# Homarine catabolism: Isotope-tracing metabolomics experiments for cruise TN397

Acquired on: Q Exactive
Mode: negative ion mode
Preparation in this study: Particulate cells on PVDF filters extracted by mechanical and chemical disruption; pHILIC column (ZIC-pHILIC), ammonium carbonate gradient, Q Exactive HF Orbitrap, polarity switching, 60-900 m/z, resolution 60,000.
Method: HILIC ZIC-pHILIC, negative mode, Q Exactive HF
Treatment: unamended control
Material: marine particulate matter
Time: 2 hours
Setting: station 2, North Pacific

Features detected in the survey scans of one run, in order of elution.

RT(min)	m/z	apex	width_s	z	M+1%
16.85	211.9119	4.8e4	12	-	-
16.85	176.0823	4.1e4	19	-	-
16.87	61.0269	7.8e4	18	-	-
16.87	164.0651	5.0e4	12	-	-
16.87	148.0620	4.8e4	19	-	-
16.87	127.0139	4.0e4	6	-	-
16.89	83.9930	6.5e4	103	-	-
16.89	93.0197	5.7e4	12	-	-
16.89	61.0044	5.4e4	6	-	-
16.89	135.0383	4.3e4	6	-	-
16.89	102.9876	4.0e4	15	-	-
16.90	149.0541	5.5e4	30	-	-
16.90	61.2216	4.8e4	9	-	-
16.90	158.0352	4.5e4	11	-	-
16.92	165.0406	4.4e4	10	-	-
16.92	68.0242	4.4e4	10	-	-
16.92	155.0453	4.3e4	19	-	-
16.92	85.0032	4.2e4	46	-	-
16.95	117.9276	1.5e5	39	-	-
16.98	61.0270	9.6e4	11	-	-
16.98	99.9246	4.9e4	63	-	-
16.99	61.0171	4.7e5	12	-	-
16.99	194.9054	1.4e5	82	-	-
16.99	228.0888	6.6e4	14	-	-
16.99	121.0590	4.3e4	14	-	-
16.99	118.9258	4.3e4	27	-	-
17.01	114.9351	4.4e4	8	-	-
17.02	213.0737	8.4e4	9	-	-
17.04	226.9202	4.1e4	17	-	-
17.07	99.0552	4.1e4	37	-	-
17.07	148.0620	4.0e4	13	-	-
17.09	95.9790	1.4e5	150	-	-
17.09	61.0360	8.9e4	18	-	-
17.09	169.0513	5.6e4	28	-	-
17.09	126.0299	5.3e4	50	-	-
17.10	84.0079	1.8e5	74	-	-
17.10	149.0541	4.8e4	10	-	-
17.13	209.0087	4.0e5	11	-	-
17.15	165.0186	1.7e5	9	-	-
17.16	122.0348	4.9e5	6	-	-
17.16	68.0242	8.7e4	27	-	-
17.16	159.0303	6.1e4	32	-	-
17.16	176.0824	5.0e4	17	-	-
17.16	80.0242	4.7e4	11	-	-
17.18	82.9598	6.1e4	36	-	-
17.18	158.0352	4.9e4	9	-	-
17.18	108.0444	4.6e4	19	-	-
17.19	171.1382	4.5e4	13	-	-
17.19	128.0092	4.1e4	8	-	-
17.19	337.9062	4.0e4	7	-	-
17.21	96.0192	5.8e4	15	-	-
17.24	61.0006	4.8e5	31	-	-
17.26	112.9982	1.5e5	98	-	-
17.26	214.0802	1.0e5	16	-	-
17.26	155.0355	5.3e4	32	-	-
17.27	61.0270	8.7e4	11	-	-
17.29	85.0032	5.8e4	6	-	-
17.30	137.0540	5.1e4	39	-	-
17.30	117.0447	4.6e4	19	-	-
17.30	207.0881	4.1e4	15	-	-
17.33	114.9330	7.4e4	14	-	-
17.35	117.9276	1.9e5	13	-	-
17.35	194.9054	1.7e5	14	-	-
17.35	99.9246	7.2e4	18	-	-
17.35	118.9258	6.2e4	11	-	-
17.36	122.0713	4.1e4	18	-	-
17.36	150.9585	4.0e4	5	-	-
17.38	136.8906	5.3e4	14	-	-
17.40	134.8936	1.7e5	14	-	-
17.41	61.0019	1.2e5	8	-	-
17.41	135.0384	4.0e4	8	-	-
17.44	241.0842	4.1e4	6	-	-
17.44	215.0093	4.0e4	13	-	-
17.46	123.0384	4.3e4	9	-	-
17.47	134.9809	1.8e5	197	-	-
17.47	205.1593	6.2e4	59	-	-
17.49	135.0302	9.7e4	34	-	-
17.49	96.0192	5.8e4	18	-	-
17.50	138.0299	9.8e4	44	-	-
17.50	228.0887	7.5e4	19	-	-
17.50	203.0933	5.8e4	43	-	-
17.50	200.0573	5.0e4	24	-	-
17.55	117.0197	9.2e4	10	-	-
17.55	149.0347	5.3e4	45	-	-
17.55	96.0443	5.0e4	24	-	-
17.55	243.0998	4.5e4	11	-	-
17.55	164.0571	4.1e4	6	-	-
17.57	93.0195	4.6e4	24	-	-
17.57	172.0509	4.5e4	9	-	-
17.57	88.0393	4.4e4	4	-	-
17.57	147.0555	4.3e4	15	-	-
17.58	180.0772	5.3e4	22	-	-
17.58	146.0463	4.2e4	8	-	-
17.58	168.0771	4.0e4	15	-	-
17.60	112.9361	3.2e5	11	-	-
17.61	96.0080	1.2e5	59	-	-
17.61	84.0443	5.8e4	26	-	-
17.61	141.0660	4.0e4	23	-	-
17.63	158.0716	5.7e4	80	-	-
17.63	215.0094	4.4e4	12	-	-
17.64	157.0113	6.0e4	196	-	-
17.66	116.0787	4.3e4	9	-	-
17.70	61.0175	5.0e5	7	-	-
17.70	192.9719	1.1e5	97	-	-
17.72	123.0301	5.9e4	26	-	-
17.72	176.0572	5.7e4	41	-	-
17.72	162.0301	5.6e4	10	-	-
17.72	149.0540	5.2e4	39	-	-
17.72	230.1047	5.0e4	13	-	-
17.72	118.0036	4.9e4	22	-	-
17.72	199.0620	4.7e4	10	-	-
17.72	255.1000	4.3e4	15	-	-
17.74	61.0021	1.4e5	4	-	-
17.74	80.0242	4.8e4	20	-	-
17.75	126.0299	7.4e4	60	-	-
17.75	66.0166	4.1e4	9	-	-
17.77	225.0890	6.8e4	11	-	-
17.77	143.0354	5.7e4	33	-	-
17.77	108.0444	5.0e4	17	-	-
17.77	155.0355	4.5e4	7	-	-
17.77	89.9797	4.0e4	6	-	-
17.78	61.0272	1.0e5	12	-	-
17.78	196.0624	5.4e4	35	-	-
17.78	125.0710	4.1e4	9	-	-
17.80	135.9441	1.9e5	77	-	-
17.80	214.0801	1.1e5	9	-	-
17.80	211.0733	5.1e4	19	-	-
17.80	136.9391	4.9e4	24	-	-
17.80	122.0713	4.6e4	12	-	-
17.80	135.0384	4.2e4	7	-	-
17.83	176.0458	6.2e4	26	-	-
17.83	203.0933	4.8e4	7	-	-
17.84	134.8936	5.2e4	15	-	-
17.84	141.0659	4.6e4	10	-	-
17.86	94.9631	4.4e4	20	-	-
17.86	126.0185	4.3e4	6	-	-
17.86	127.0139	4.1e4	32	-	-
17.91	61.0270	9.3e4	24	-	-
17.92	227.0574	4.3e4	11	-	-
17.97	138.0663	2.4e5	71	-	-
17.97	119.0240	1.8e5	50	-	-
17.97	172.0509	5.0e4	54	-	-
17.97	99.0076	4.4e4	45	-	-
17.97	69.0163	4.4e4	8	-	-
17.98	117.0193	1.2e5	6	-	-
17.98	83.0320	4.3e4	7	-	-
18.00	237.1244	4.1e4	11	-	-
18.03	199.0619	4.4e4	7	-	-
18.03	162.0301	4.1e4	22	-	-
18.04	211.9120	4.6e4	10	-	-
18.06	114.0185	1.5e5	71	-	-
18.08	171.1383	4.8e4	59	-	-
18.09	112.0505	5.1e4	20	-	-
18.11	256.9466	5.5e4	52	-	-
18.11	61.0431	4.5e4	12	-	-
18.11	122.0237	4.2e4	36	-	-
18.14	133.9841	1.8e5	107	-	-
18.17	76.9868	4.4e5	19	-	-
18.17	125.0710	5.7e4	11	-	-
18.17	99.0552	5.5e4	46	-	-
18.17	226.9164	4.4e4	19	-	-
18.17	83.0320	4.3e4	5	-	-
18.18	61.0360	1.0e5	67	-	-
18.18	165.0408	6.3e4	71	-	-
18.18	136.0142	4.0e4	14	-	-
18.20	61.9963	4.9e5	4	-	-
18.20	135.0190	6.3e4	6	-	-
18.20	177.0411	6.0e4	31	-	-
18.25	61.0174	5.0e5	22	-	-
18.25	82.9598	5.9e4	43	-	-
18.26	134.8936	9.9e4	10	-	-
18.26	150.9586	5.2e4	37	-	-
18.26	164.0651	4.3e4	22	-	-
18.28	239.1053	4.3e4	32	-	-
18.31	121.0590	4.9e4	6	-	-
18.32	114.0185	1.6e5	19	-	-
18.32	127.0139	5.5e4	68	-	-
18.32	92.0130	4.0e4	14	-	-
18.35	61.0095	4.6e4	8	-	-
18.37	94.9631	4.3e4	11	-	-
18.40	61.0174	3.2e5	7	-	-
18.41	61.0047	5.4e4	13	-	-
18.41	93.0194	5.3e4	31	-	-
18.41	93.0002	4.6e4	14	-	-
18.43	61.0271	9.9e4	21	-	-
18.45	146.0714	1.7e5	83	-	-
18.45	99.0076	4.7e4	11	-	-
18.45	164.0571	4.5e4	14	-	-
18.46	107.0433	4.9e5	173	1	10
18.46	125.0346	2.6e5	77	-	-
18.46	186.0779	2.3e5	13	-	-
18.46	108.0556	1.8e5	13	-	-
18.46	135.0554	1.5e5	49	-	-
18.46	156.0559	9.4e4	9	-	-
18.46	95.0603	7.6e4	8	-	-
18.46	203.0932	6.6e4	14	-	-
18.46	108.0322	5.4e4	18	-	-
18.46	199.0733	5.3e4	29	-	-
18.46	188.0936	5.0e4	16	-	-
18.46	203.0570	4.8e4	6	-	-
18.48	133.0509	5.0e5	11	-	-
18.48	157.0511	4.0e5	135	-	-
18.48	96.0556	2.1e5	83	-	-
18.48	89.0133	2.0e5	177	-	-
18.48	119.0240	2.0e5	11	-	-
18.48	198.0781	1.6e5	14	-	-
18.48	120.0192	1.6e5	26	-	-
18.48	190.0728	1.4e5	14	-	-
18.48	119.0604	1.2e5	12	-	-
18.48	117.0197	1.1e5	11	-	-
18.48	142.0401	9.5e4	24	-	-
18.48	185.0827	8.6e4	9	-	-
18.48	141.0296	7.6e4	19	-	-
18.48	146.0544	7.6e4	13	-	-
18.48	199.0619	6.8e4	24	-	-
18.48	176.0572	6.4e4	19	-	-
18.48	158.0715	6.3e4	37	-	-
18.48	164.0651	5.7e4	50	-	-
18.48	168.0407	5.1e4	36	-	-
18.48	200.0573	5.1e4	34	-	-
18.48	243.0997	4.6e4	7	-	-
18.48	213.0886	4.5e4	13	-	-
18.49	125.0710	4.5e4	8	-	-
18.49	185.0462	4.5e4	32	-	-
18.51	200.0937	8.3e4	33	-	-
18.51	162.0301	6.3e4	15	-	-
18.51	241.0841	5.8e4	10	-	-
18.51	80.0242	5.4e4	11	-	-
18.51	146.0463	4.9e4	13	-	-
18.51	107.0604	4.8e4	8	-	-
18.51	167.0567	4.7e4	16	-	-
18.51	255.9226	4.2e4	10	-	-
18.53	180.0773	5.9e4	28	-	-
18.53	155.0454	5.2e4	17	-	-
18.60	122.0238	4.6e4	18	-	-
18.63	117.0198	1.1e5	11	-	-
18.63	116.0342	6.2e4	107	-	-
18.65	121.0590	5.7e4	36	-	-
18.65	102.0185	4.2e4	36	-	-
18.66	115.0056	6.2e4	81	-	-
18.68	61.0175	4.1e5	8	-	-
18.68	94.0035	1.5e5	21	-	-
18.68	93.0276	7.1e4	16	-	-
18.68	230.1046	5.0e4	18	-	-
18.68	135.0383	4.2e4	32	-	-
18.70	104.0243	1.1e5	17	-	-
18.70	84.0443	7.1e4	58	-	-
18.70	115.0138	7.0e4	19	-	-
18.70	112.0142	6.8e4	16	-	-
18.70	80.0242	6.2e4	46	-	-
18.70	205.1592	5.3e4	8	-	-
18.71	171.0669	3.6e5	147	-	-
18.71	61.1151	1.8e5	25	-	-
18.71	210.0782	9.8e4	37	-	-
18.71	159.0304	8.0e4	14	-	-
18.71	200.0573	6.0e4	12	-	-
18.71	123.0665	4.6e4	7	-	-
18.71	243.1000	4.5e4	6	-	-
18.71	132.0387	4.3e4	18	-	-
18.73	217.0725	4.4e4	6	-	-
18.73	199.1700	4.2e4	5	-	-
18.74	278.8717	4.9e4	6	-	-
18.76	158.9245	4.9e5	12	-	-
18.77	138.9312	1.8e5	9	-	-
18.77	260.8611	8.3e4	11	-	-
18.77	61.0359	7.4e4	10	-	-
18.77	167.9267	5.5e4	7	-	-
18.77	66.0166	4.8e4	10	-	-
18.79	107.0367	8.8e4	10	-	-
18.79	123.0301	6.1e4	49	-	-
18.80	78.9579	1.4e5	16	-	-
18.82	199.0618	4.9e4	16	-	-
18.82	112.0507	4.3e4	16	-	-
18.84	61.0040	6.0e4	17	-	-
18.84	99.0553	5.4e4	8	-	-
18.85	61.0011	3.6e5	9	-	-
18.85	68.0242	5.5e4	29	-	-
18.85	94.9631	4.4e4	9	-	-
18.87	214.0805	8.5e4	39	-	-
18.87	91.0389	5.2e4	84	-	-
18.87	99.0076	4.9e4	16	-	-
18.88	112.0029	4.9e4	12	-	-
18.90	155.0355	6.5e4	54	-	-
18.90	194.9054	5.4e4	10	-	-
18.91	61.0270	1.1e5	28	-	-
18.93	150.9585	4.2e4	6	-	-
18.96	96.0444	6.6e4	52	-	-
18.97	152.0457	2.2e5	19	-	-
18.97	173.0825	1.7e5	13	-	-
18.97	147.0303	1.2e5	18	-	-
18.97	160.0621	1.1e5	5	-	-
18.97	199.0620	6.0e4	20	-	-
18.97	125.0710	5.8e4	42	-	-
18.97	96.0317	5.6e4	9	-	-
18.99	200.0572	6.6e4	7	-	-
18.99	158.0715	5.3e4	17	-	-
18.99	169.0512	5.3e4	47	-	-
19.01	124.0143	4.6e4	9	-	-
19.02	141.0660	4.5e4	23	-	-
19.02	180.0772	4.5e4	7	-	-
19.04	147.0667	3.0e5	45	-	-
19.04	111.0189	2.8e5	126	-	-
19.04	137.0346	2.4e5	44	-	-
19.04	94.0286	2.2e5	81	-	-
19.04	139.0504	1.4e5	115	-	-
19.04	158.0464	1.2e5	14	-	-
19.04	184.0623	1.1e5	28	-	-
19.04	135.0667	1.1e5	13	-	-
19.04	161.0825	8.8e4	19	-	-
19.04	211.0734	6.5e4	33	-	-
19.04	155.0453	6.2e4	35	-	-
19.04	96.0192	6.0e4	56	-	-
19.04	118.0036	4.8e4	55	-	-
19.04	112.0505	4.6e4	15	-	-
19.04	168.0770	4.5e4	13	-	-
19.04	153.0660	4.5e4	10	-	-
19.04	203.0569	4.3e4	5	-	-
19.04	139.0139	4.2e4	19	-	-
19.04	226.0733	4.1e4	12	-	-
19.05	111.0553	4.0e5	245	-	-
19.05	126.0299	8.0e4	32	-	-
19.07	61.0173	4.2e5	6	-	-
19.07	114.0185	2.0e5	76	-	-
19.07	84.0079	1.8e5	188	-	-
19.07	149.0540	6.5e4	52	-	-
19.07	89.9798	5.1e4	5	-	-
19.07	124.0588	4.9e4	14	-	-
19.07	109.0032	4.8e4	20	-	-
19.11	61.0006	4.9e5	9	-	-
19.11	117.0198	1.2e5	24	-	-
19.11	228.0888	9.5e4	12	-	-
19.11	172.0509	8.0e4	12	-	-
19.11	158.0351	6.9e4	14	-	-
19.11	177.0411	5.6e4	58	-	-
19.11	112.0029	4.6e4	12	-	-
19.13	61.0269	9.0e4	7	-	-
19.13	228.0696	5.1e4	44	-	-
19.13	153.0296	5.1e4	25	-	-
19.13	263.9118	4.0e4	6	-	-
19.14	61.0088	5.3e4	29	-	-
19.14	135.0383	4.9e4	16	-	-
19.14	123.0666	4.0e4	12	-	-
19.16	214.0802	6.5e4	8	-	-
19.16	172.0703	4.2e4	11	-	-
19.19	122.0348	5.0e5	4	-	-
19.19	205.1593	5.5e4	19	-	-
19.19	114.0550	4.8e4	20	-	-
19.21	93.0002	5.1e4	51	-	-
19.21	94.9631	4.6e4	17	-	-
19.22	219.0882	4.1e4	10	-	-
19.22	180.0773	4.0e4	6	-	-
19.25	256.9467	4.4e4	18	-	-
19.27	117.0447	7.9e4	22	-	-
19.27	93.0447	7.1e4	55	-	-
19.28	171.1382	4.3e4	23	-	-
19.33	215.0095	4.6e4	9	-	-
19.35	180.0772	5.3e4	10	-	-
19.35	203.0571	4.6e4	6	-	-
19.35	113.0233	4.4e4	14	-	-
19.36	61.0269	6.1e4	22	-	-
19.36	156.0406	4.7e4	5	-	-
19.41	112.9982	1.4e5	65	-	-
19.41	129.0296	9.7e4	31	-	-
19.42	61.0174	4.6e5	11	-	-
19.42	82.9598	6.4e4	19	-	-
19.42	168.0408	4.1e4	17	-	-
19.44	211.9119	5.4e4	34	-	-
19.44	228.0697	4.8e4	11	-	-
19.44	112.0505	4.8e4	7	-	-
19.45	61.0049	7.8e4	15	-	-
19.45	212.2353	4.5e4	11	-	-
19.47	80.0242	6.1e4	38	-	-
19.47	68.0242	5.2e4	18	-	-
19.47	137.0710	4.2e4	10	-	-
19.48	93.0195	5.1e4	9	-	-
19.55	93.0276	5.8e4	40	-	-
19.55	123.0383	5.3e4	18	-	-
19.55	167.0567	4.7e4	10	-	-
19.55	92.0130	4.0e4	12	-	-
19.56	111.0189	2.5e5	55	-	-
19.56	183.0670	8.2e4	27	-	-
19.56	125.0710	5.6e4	45	-	-
19.56	147.0555	5.2e4	9	-	-
19.56	158.0715	4.9e4	19	-	-
19.56	155.0454	4.7e4	19	-	-
19.58	164.0651	4.8e4	53	-	-
19.59	61.0271	9.5e4	27	-	-
19.59	94.9631	5.8e4	15	-	-
19.59	192.0774	5.5e4	8	-	-
19.59	217.0727	4.3e4	8	-	-
19.59	153.0661	4.2e4	19	-	-
19.61	89.9797	5.1e4	41	-	-
19.62	176.0823	5.2e4	106	-	-
19.62	132.0386	4.2e4	11	-	-
19.62	93.0195	4.1e4	6	-	-
19.65	93.0002	5.1e4	8	-	-
19.65	68.0140	4.7e4	8	-	-
19.67	117.0910	4.6e4	42	-	-
19.69	135.9441	3.1e5	121	-	-
19.70	99.0076	6.3e4	17	-	-
